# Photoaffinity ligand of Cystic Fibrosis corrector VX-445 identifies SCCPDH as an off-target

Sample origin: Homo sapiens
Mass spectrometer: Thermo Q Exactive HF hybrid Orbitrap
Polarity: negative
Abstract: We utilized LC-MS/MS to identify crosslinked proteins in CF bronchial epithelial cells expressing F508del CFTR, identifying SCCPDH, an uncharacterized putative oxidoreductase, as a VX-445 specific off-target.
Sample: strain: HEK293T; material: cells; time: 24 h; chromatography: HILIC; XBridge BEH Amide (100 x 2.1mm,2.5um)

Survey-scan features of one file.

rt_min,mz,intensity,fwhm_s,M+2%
2.66,362.876,2.5e4,91,-
2.66,212.997,2.4e4,7,-
2.66,531.010,2.3e4,18,-
2.67,187.048,1.1e5,1,-
2.67,374.990,2.9e4,8,-
2.67,217.011,2.3e4,1,-
2.67,451.021,2.3e4,1,-
2.67,427.021,3.0e4,3,-
2.67,331.002,2.7e4,5,-
2.67,597.019,2.6e4,10,-
2.67,256.985,2.6e4,6,-
2.68,129.019,2.3e5,3,-
2.68,861.552,1.5e5,11,-
2.68,85.029,8.2e4,6,-
2.68,111.008,5.6e4,4,-
2.68,497.024,3.2e4,19,-
2.68,595.022,2.4e4,3,-
2.68,890.586,2.4e4,8,-
2.68,252.994,2.3e4,14,-
2.68,633.037,2.2e4,2,-
2.69,451.039,2.7e4,7,-
2.69,499.020,2.6e4,5,-
2.69,466.997,2.5e4,4,-
2.69,521.006,2.4e4,6,-
2.69,331.022,2.3e4,20,-
2.69,406.996,2.2e4,9,-
2.69,187.046,3.1e4,2,-
2.70,862.556,9.4e4,8,-
2.70,389.005,3.4e4,5,-
2.70,387.009,2.4e4,2,-
2.70,161.045,2.5e5,3,-
2.70,285.000,2.8e4,12,-
2.71,138.019,2.2e4,6,-
2.71,284.997,2.3e4,6,-
2.71,106.040,1.9e5,2,-
2.71,83.025,2.7e4,8,-
2.71,471.009,2.7e4,10,-
2.71,370.995,2.3e4,13,-
2.71,603.011,2.3e4,2,-
2.72,356.999,4.1e4,31,-
